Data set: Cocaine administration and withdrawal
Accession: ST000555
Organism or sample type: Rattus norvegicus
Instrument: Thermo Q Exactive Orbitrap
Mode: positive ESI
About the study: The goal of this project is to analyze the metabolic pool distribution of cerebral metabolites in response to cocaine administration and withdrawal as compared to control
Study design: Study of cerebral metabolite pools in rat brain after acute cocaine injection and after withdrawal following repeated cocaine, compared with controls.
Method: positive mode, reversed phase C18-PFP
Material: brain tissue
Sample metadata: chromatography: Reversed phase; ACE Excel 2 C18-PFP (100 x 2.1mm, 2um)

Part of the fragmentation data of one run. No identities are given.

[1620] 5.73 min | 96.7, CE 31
55.2 <514>
68.1 <624>
69.3 <1000>
79.3 <154>

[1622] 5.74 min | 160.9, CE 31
114.1 <18>
115.1 <18>
117.1 <63>
119.1 <13>
128.0 <53>
129.0 <1000>
133.2 <23>
142.0 <30>
143.1 <76>
144.0 <26>

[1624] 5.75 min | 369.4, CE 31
135.1 <580>
147.1 <563>
149.1 <416>
161.1 <832>
175.2 <393>
189.2 <517>
203.2 <639>
215.2 <521>
229.3 <378>
233.3 <656>
243.2 <1000>
257.3 <545>
259.2 <631>
287.3 <592>

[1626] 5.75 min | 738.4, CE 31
288.3 <150>
289.0 <1000>
359.7 <59>
360.8 <436>
431.9 <78>
432.9 <552>
504.2 <120>
505.0 <357>
576.0 <78>
576.9 <262>
648.7 <127>
649.3 <60>
720.5 <196>
721.1 <936>

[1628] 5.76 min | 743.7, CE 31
434.8 <135>
580.2 <157>
602.6 <129>
633.3 <161>
671.6 <252>
672.5 <197>
683.7 <206>
697.9 <137>
707.4 <198>
710.1 <210>
711.1 <153>
724.9 <1000>
725.9 <304>
743.4 <146>

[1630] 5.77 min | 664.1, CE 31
551.3 <347>
602.6 <273>
603.4 <240>
607.3 <1000>
608.3 <221>
617.5 <105>
630.6 <143>
631.6 <281>
632.8 <134>
633.5 <123>
644.5 <125>
645.8 <303>
646.8 <162>
647.8 <266>

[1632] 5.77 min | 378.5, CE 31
225.2 <143>
291.1 <154>
294.2 <290>
305.2 <170>
317.4 <307>
333.1 <368>
335.2 <203>
345.3 <403>
346.3 <292>
347.2 <1000>
348.1 <217>
360.2 <176>
361.4 <821>
362.6 <148>

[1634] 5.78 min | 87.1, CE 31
55.1 <1000>
57.2 <104>
59.2 <15>
69.2 <666>

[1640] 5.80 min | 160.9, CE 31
101.2 <16>
114.2 <14>
115.1 <23>
117.1 <69>
118.1 <12>
119.1 <11>
128.3 <103>
129.0 <1000>
133.1 <23>
142.1 <24>
143.1 <85>
144.2 <26>

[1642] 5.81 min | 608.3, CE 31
309.3 <10>
558.6 <12>
559.4 <86>
575.3 <34>
577.4 <14>
589.0 <13>
590.1 <146>
591.2 <1000>

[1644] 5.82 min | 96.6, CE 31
55.2 <1000>
67.3 <624>
69.0 <803>
80.1 <151>

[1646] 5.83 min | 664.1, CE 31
522.6 <387>
551.2 <253>
602.7 <483>
603.9 <171>
605.0 <114>
607.2 <1000>
608.4 <203>
617.0 <95>
630.5 <139>
631.5 <188>
633.3 <108>
637.6 <79>
645.6 <187>
646.6 <337>

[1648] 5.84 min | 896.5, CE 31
317.4 <20>
337.4 <20>
549.6 <59>
550.5 <19>
575.5 <16>
597.5 <102>
599.5 <635>
601.6 <60>
781.6 <16>
861.6 <72>
877.1 <19>
877.7 <31>
879.2 <161>
879.8 <1000>

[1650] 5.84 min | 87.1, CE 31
55.1 <1000>
57.2 <98>
69.2 <440>
87.1 <20>

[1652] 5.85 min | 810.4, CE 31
288.9 <1000>
360.9 <410>
432.9 <480>
504.8 <517>
551.3 <350>
552.3 <702>
576.0 <94>
577.0 <268>
648.9 <198>
721.0 <154>
749.4 <322>
750.4 <137>
791.7 <153>
793.0 <825>

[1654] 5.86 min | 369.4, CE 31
135.1 <639>
147.2 <577>
161.1 <851>
175.2 <490>
189.1 <628>
203.2 <605>
215.2 <554>
229.3 <412>
233.3 <695>
243.2 <1000>
257.2 <641>
259.4 <481>
273.3 <361>
287.4 <517>

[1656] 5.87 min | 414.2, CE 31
171.0 <92>
189.0 <120>
295.2 <111>
301.2 <1000>
302.1 <175>
305.3 <74>
321.4 <100>
337.1 <109>
353.0 <103>
369.3 <67>
371.0 <134>
381.3 <136>
385.0 <65>
395.2 <97>

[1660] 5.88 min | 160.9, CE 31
114.1 <10>
115.1 <11>
117.1 <47>
128.0 <47>
129.0 <1000>
133.1 <12>
142.1 <26>
143.1 <66>
144.0 <25>

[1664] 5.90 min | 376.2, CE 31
359.0 <1000>

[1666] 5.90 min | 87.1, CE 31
55.1 <1000>
57.1 <66>
69.1 <604>
87.1 <26>

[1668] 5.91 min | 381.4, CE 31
207.9 <253>
265.3 <518>
295.1 <328>
304.9 <261>
306.0 <262>
318.9 <220>
321.2 <266>
335.2 <306>
337.1 <260>
348.5 <298>
349.3 <901>
351.4 <226>
363.2 <1000>
364.7 <261>

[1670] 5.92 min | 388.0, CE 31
295.2 <223>
296.4 <259>
313.3 <255>
327.2 <384>
329.1 <232>
341.1 <412>
343.0 <267>
355.1 <470>
357.1 <430>
359.0 <1000>
360.9 <222>
369.3 <613>
370.5 <376>
371.2 <945>

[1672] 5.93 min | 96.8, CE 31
55.2 <1000>
69.3 <483>
79.2 <217>
97.1 <79>

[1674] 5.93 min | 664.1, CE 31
397.3 <47>
489.4 <51>
551.2 <275>
602.5 <365>
603.5 <155>
607.3 <1000>
608.2 <132>
630.2 <46>
631.5 <238>
632.5 <88>
635.8 <55>
645.4 <268>
646.6 <271>
647.6 <84>

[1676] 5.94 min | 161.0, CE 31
101.1 <12>
115.1 <14>
117.1 <37>
129.0 <1000>
133.2 <15>
142.1 <18>
143.0 <34>
144.2 <13>

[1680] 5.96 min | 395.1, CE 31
153.1 <1000>
264.0 <26>
264.8 <191>

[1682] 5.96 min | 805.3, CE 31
303.3 <213>
524.2 <454>
563.8 <312>
689.9 <239>
731.4 <282>
763.0 <228>
771.6 <462>
772.7 <277>
773.6 <381>
779.5 <424>
785.8 <604>
787.0 <1000>
788.3 <461>
803.8 <336>

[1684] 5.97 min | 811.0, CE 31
417.3 <1000>

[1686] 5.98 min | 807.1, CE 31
481.2 <372>
555.6 <321>
568.6 <327>
709.0 <351>
733.3 <388>
735.3 <534>
748.3 <470>
762.0 <406>
762.9 <377>
774.5 <296>
778.9 <393>
787.6 <1000>
805.6 <423>
806.9 <558>

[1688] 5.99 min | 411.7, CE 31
143.1 <478>
244.1 <328>
255.2 <369>
293.7 <432>
299.0 <348>
326.5 <1000>
366.9 <754>
367.7 <495>
369.3 <793>
379.3 <516>
382.0 <296>
385.1 <728>
393.6 <388>
411.4 <259>

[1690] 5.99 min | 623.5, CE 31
258.0 <13>
314.2 <65>
370.1 <148>
370.7 <57>
424.9 <27>
426.2 <1000>
427.7 <12>
431.0 <11>
453.1 <27>
475.1 <42>
514.9 <27>
583.1 <11>
587.1 <48>
588.3 <11>

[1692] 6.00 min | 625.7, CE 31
314.5 <12>
315.3 <32>
316.1 <23>
370.6 <88>
371.4 <124>
372.3 <65>
426.3 <187>
427.2 <1000>
428.3 <440>
455.1 <13>
477.2 <18>
517.0 <12>
589.2 <22>
591.2 <18>

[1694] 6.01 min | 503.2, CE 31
153.1 <75>
217.0 <54>
221.0 <51>
239.0 <157>
260.1 <56>
261.0 <1000>
262.0 <43>
278.3 <30>
279.0 <129>
390.9 <716>
392.1 <50>
457.2 <16>
459.1 <115>
460.2 <12>

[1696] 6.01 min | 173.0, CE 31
141.1 <1000>
158.9 <12>

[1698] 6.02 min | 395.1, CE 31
153.0 <1000>
264.0 <36>
264.8 <209>

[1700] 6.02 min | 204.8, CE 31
149.1 <15>
158.0 <16>
160.1 <44>
161.0 <1000>
162.0 <20>
163.0 <31>
170.1 <41>
172.2 <13>
173.0 <83>
177.1 <42>
179.0 <272>
186.2 <32>
187.1 <141>
188.0 <14>

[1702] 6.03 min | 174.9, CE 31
141.0 <14>
142.2 <31>
143.0 <1000>
160.9 <12>

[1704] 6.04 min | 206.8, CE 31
133.2 <89>
151.1 <176>
161.0 <274>
161.9 <261>
163.0 <575>
165.1 <86>
173.9 <995>
175.0 <1000>
177.1 <554>
178.1 <96>
179.1 <349>
188.3 <212>
189.1 <276>
192.1 <95>

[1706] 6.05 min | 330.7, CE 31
296.9 <24>
297.8 <262>
298.8 <1000>
315.9 <31>
316.6 <89>

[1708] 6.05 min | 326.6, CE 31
280.1 <12>
281.0 <26>
294.7 <1000>
311.8 <12>
312.5 <92>

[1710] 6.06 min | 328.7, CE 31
294.9 <23>
296.7 <1000>
311.2 <15>
314.0 <35>
314.6 <71>

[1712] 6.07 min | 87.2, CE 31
55.1 <1000>
57.2 <78>
59.1 <25>
69.1 <532>

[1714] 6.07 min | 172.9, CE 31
141.1 <1000>
158.9 <14>

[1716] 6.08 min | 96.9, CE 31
55.4 <1000>
68.8 <811>
79.2 <470>

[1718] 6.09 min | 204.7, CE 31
158.1 <37>
159.1 <29>
160.1 <125>
161.0 <1000>
169.2 <26>
170.0 <86>
172.0 <91>
173.0 <34>
176.2 <36>
177.1 <62>
179.0 <204>
186.0 <161>
187.0 <312>
188.1 <31>

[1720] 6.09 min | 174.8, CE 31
141.0 <12>
143.0 <1000>
160.9 <10>

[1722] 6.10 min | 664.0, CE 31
483.3 <259>
551.2 <576>
552.2 <132>
607.3 <1000>
608.3 <144>
617.3 <185>
618.5 <82>
621.3 <78>
627.4 <81>
630.7 <83>
631.4 <121>
644.1 <94>
645.5 <313>
646.6 <155>

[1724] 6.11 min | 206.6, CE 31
151.2 <47>
161.0 <33>
162.0 <33>
163.0 <75>
165.0 <21>
174.0 <1000>
175.0 <58>
177.0 <55>
178.1 <24>
179.0 <60>
188.1 <87>
189.1 <103>
191.2 <125>
191.9 <96>

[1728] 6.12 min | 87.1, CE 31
55.1 <1000>
57.2 <79>
69.1 <430>
87.1 <21>

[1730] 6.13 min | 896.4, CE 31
317.4 <16>
337.3 <21>
525.6 <11>
549.6 <26>
597.5 <138>
599.0 <38>
599.6 <438>
601.4 <86>
625.6 <12>
795.7 <13>
861.7 <63>
877.9 <15>
879.6 <1000>

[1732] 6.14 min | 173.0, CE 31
141.0 <1000>
158.8 <12>

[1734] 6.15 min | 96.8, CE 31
55.2 <1000>
69.0 <378>
79.1 <150>
82.2 <130>

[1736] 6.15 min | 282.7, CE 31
153.1 <243>
223.2 <129>
236.2 <166>
237.1 <431>
238.2 <131>
239.0 <245>
247.2 <141>
250.0 <716>
251.0 <922>
253.0 <148>
264.2 <261>
265.1 <1000>
265.9 <121>
267.9 <100>

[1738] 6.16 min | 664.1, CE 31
483.3 <72>
495.1 <41>
551.3 <328>
552.1 <113>
581.7 <68>
603.4 <95>
607.3 <1000>
608.4 <177>
629.5 <44>
631.4 <102>
632.8 <63>
634.7 <66>
645.5 <156>
646.5 <126>

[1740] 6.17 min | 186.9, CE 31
111.0 <92>
123.2 <92>
127.2 <95>
129.1 <126>
140.2 <78>
141.1 <91>
142.0 <72>
143.0 <258>
154.3 <206>
155.0 <1000>
159.1 <132>
168.2 <245>
169.1 <851>
170.0 <271>

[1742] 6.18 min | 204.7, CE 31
158.1 <68>
159.0 <36>
160.1 <119>
161.0 <1000>
169.2 <76>
170.2 <95>
172.0 <157>
173.1 <72>
176.0 <36>
177.1 <53>
179.0 <237>
186.2 <355>
187.0 <499>
188.0 <53>

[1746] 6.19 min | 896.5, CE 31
317.4 <11>
337.4 <14>
549.5 <19>
550.5 <10>
573.5 <10>
597.5 <149>
599.5 <484>
601.4 <108>
625.5 <14>
767.6 <16>
795.4 <10>
861.6 <77>
877.5 <12>
879.6 <1000>

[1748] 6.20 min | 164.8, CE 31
132.1 <74>
133.0 <1000>
134.0 <16>
151.0 <14>

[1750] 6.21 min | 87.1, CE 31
55.1 <1000>
57.1 <76>
59.2 <17>
69.2 <603>

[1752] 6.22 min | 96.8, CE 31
55.2 <369>
67.1 <210>
68.1 <198>
69.1 <1000>
79.0 <301>

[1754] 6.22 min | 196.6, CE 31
137.2 <109>
150.2 <54>
151.1 <87>
152.1 <72>
153.1 <132>
154.1 <87>
164.0 <700>
165.0 <217>
167.0 <1000>
168.1 <79>
169.2 <100>
178.1 <278>
179.1 <288>
183.0 <82>

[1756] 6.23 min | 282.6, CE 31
153.0 <174>
222.9 <305>
236.2 <226>
237.1 <507>
238.0 <213>
239.0 <261>
249.9 <947>
251.0 <867>
253.0 <269>
253.9 <189>
255.0 <225>
264.1 <443>
265.1 <1000>
269.0 <177>

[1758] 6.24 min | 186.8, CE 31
111.1 <110>
126.2 <104>
127.2 <96>
129.1 <129>
141.1 <120>
142.0 <126>
143.1 <584>
154.2 <204>
155.0 <995>
158.0 <108>
159.0 <197>
168.3 <323>
169.1 <1000>
170.0 <147>

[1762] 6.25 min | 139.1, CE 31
107.1 <682>
121.1 <1000>
125.1 <120>
139.0 <141>

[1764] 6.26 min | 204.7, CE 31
158.1 <45>
159.0 <48>
160.0 <128>
161.0 <1000>
169.1 <62>
170.1 <99>
172.0 <207>
173.0 <164>
175.0 <93>
176.1 <60>
177.0 <67>
179.0 <258>
186.1 <422>
187.1 <567>

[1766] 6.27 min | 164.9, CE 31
132.0 <45>
133.1 <1000>
134.0 <19>
150.9 <11>

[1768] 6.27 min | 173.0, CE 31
140.1 <51>
141.1 <1000>
158.8 <14>

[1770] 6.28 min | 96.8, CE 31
55.0 <281>
64.9 <112>
67.0 <71>
69.0 <1000>
78.7 <324>
79.3 <705>

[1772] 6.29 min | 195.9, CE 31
164.0 <1000>

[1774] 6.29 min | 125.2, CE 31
93.0 <116>
107.1 <1000>
125.0 <101>

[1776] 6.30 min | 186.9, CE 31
126.2 <258>
140.2 <199>
141.1 <158>
143.1 <372>
144.0 <140>
153.9 <407>
155.0 <580>
157.0 <98>
158.1 <178>
159.0 <204>
168.1 <405>
169.0 <1000>
170.0 <147>
187.1 <125>

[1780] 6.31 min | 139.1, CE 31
83.1 <15>
93.2 <15>
95.1 <19>
107.0 <574>
110.1 <12>
121.1 <1000>
125.0 <119>
139.1 <124>

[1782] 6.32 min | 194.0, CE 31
135.2 <78>
147.0 <594>
148.3 <128>
149.1 <1000>
150.1 <105>
151.1 <109>
161.0 <225>
162.0 <440>
163.0 <81>
164.1 <67>
165.1 <500>
166.1 <145>
175.0 <638>
176.1 <141>

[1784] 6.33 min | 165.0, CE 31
118.0 <76>
132.0 <322>
133.0 <1000>
133.9 <181>
135.0 <14>
149.9 <17>
151.0 <14>

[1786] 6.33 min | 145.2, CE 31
85.1 <297>
86.2 <18>
98.2 <25>
99.1 <220>
101.0 <29>
102.0 <18>
103.2 <15>
116.1 <12>
127.0 <1000>

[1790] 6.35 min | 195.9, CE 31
164.0 <1000>
181.6 <12>

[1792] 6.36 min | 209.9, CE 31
139.1 <123>
153.0 <26>
163.1 <73>
164.0 <102>
167.1 <110>
176.1 <27>
177.1 <177>
177.9 <1000>
179.2 <39>
180.0 <52>
181.1 <31>
182.0 <83>
191.1 <81>
192.0 <101>

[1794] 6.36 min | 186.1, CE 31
110.0 <403>
126.2 <75>
139.1 <85>
140.1 <90>
141.0 <72>
143.0 <67>
153.3 <125>
153.9 <1000>
157.1 <124>
158.1 <63>
167.1 <548>
168.2 <235>
169.1 <260>
170.1 <59>

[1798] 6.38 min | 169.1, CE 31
107.1 <76>
109.1 <44>
123.2 <165>
125.1 <30>
126.0 <28>
132.0 <53>
133.1 <31>
136.2 <43>
137.0 <774>
140.1 <59>
141.1 <433>
150.2 <246>
151.1 <1000>
152.1 <88>

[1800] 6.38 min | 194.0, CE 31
135.1 <22>
147.0 <164>
148.2 <50>
149.0 <269>
150.0 <27>
151.0 <33>
152.2 <24>
161.9 <1000>
165.0 <123>
166.1 <41>
175.1 <245>
176.1 <65>
177.1 <23>
179.9 <52>

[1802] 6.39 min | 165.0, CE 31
118.1 <127>
119.1 <14>
132.0 <542>
133.0 <1000>
134.0 <320>
135.0 <21>
149.9 <31>
150.9 <19>

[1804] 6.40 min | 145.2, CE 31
84.2 <13>
85.1 <212>
86.1 <15>
98.3 <28>
99.1 <256>
100.2 <14>
101.1 <31>
102.0 <29>
103.2 <15>
117.1 <12>
118.2 <12>
127.0 <1000>
128.1 <16>

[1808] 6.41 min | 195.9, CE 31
164.1 <1000>

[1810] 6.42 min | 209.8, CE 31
139.1 <91>
163.0 <123>
164.0 <56>
166.1 <24>
167.2 <87>
176.9 <158>
178.0 <1000>
179.0 <21>
180.0 <71>
181.2 <30>
182.0 <55>
191.0 <67>
192.1 <71>
195.1 <25>

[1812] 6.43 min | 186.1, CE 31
110.1 <863>
123.0 <117>
126.1 <114>
139.3 <130>
140.1 <127>
141.0 <143>
143.0 <233>
153.1 <103>
154.0 <455>
157.1 <224>
167.1 <1000>
168.1 <409>
169.1 <765>
170.1 <224>

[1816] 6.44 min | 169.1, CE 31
107.2 <87>
109.1 <54>
123.1 <153>
125.1 <30>
132.1 <20>
133.2 <25>
136.2 <38>
137.1 <492>
140.1 <50>
141.1 <417>
149.0 <21>
150.1 <178>
151.0 <1000>
152.1 <61>

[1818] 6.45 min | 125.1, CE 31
93.1 <105>
97.1 <28>
107.0 <1000>
125.0 <112>

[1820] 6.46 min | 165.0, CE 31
118.0 <131>
119.0 <15>
123.2 <11>
132.0 <585>
133.0 <1000>
134.0 <339>
135.0 <19>
150.0 <40>
151.0 <20>

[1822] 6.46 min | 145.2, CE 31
84.2 <10>
85.1 <170>
86.2 <13>
98.2 <20>
99.1 <278>
100.2 <10>
101.0 <35>
102.0 <29>
103.2 <12>
127.0 <1000>
128.1 <18>

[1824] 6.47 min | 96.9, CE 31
55.1 <320>
66.8 <12>
67.4 <15>
68.6 <161>
69.2 <655>
78.0 <12>
79.0 <1000>
83.1 <57>

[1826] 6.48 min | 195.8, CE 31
164.0 <1000>
181.6 <11>
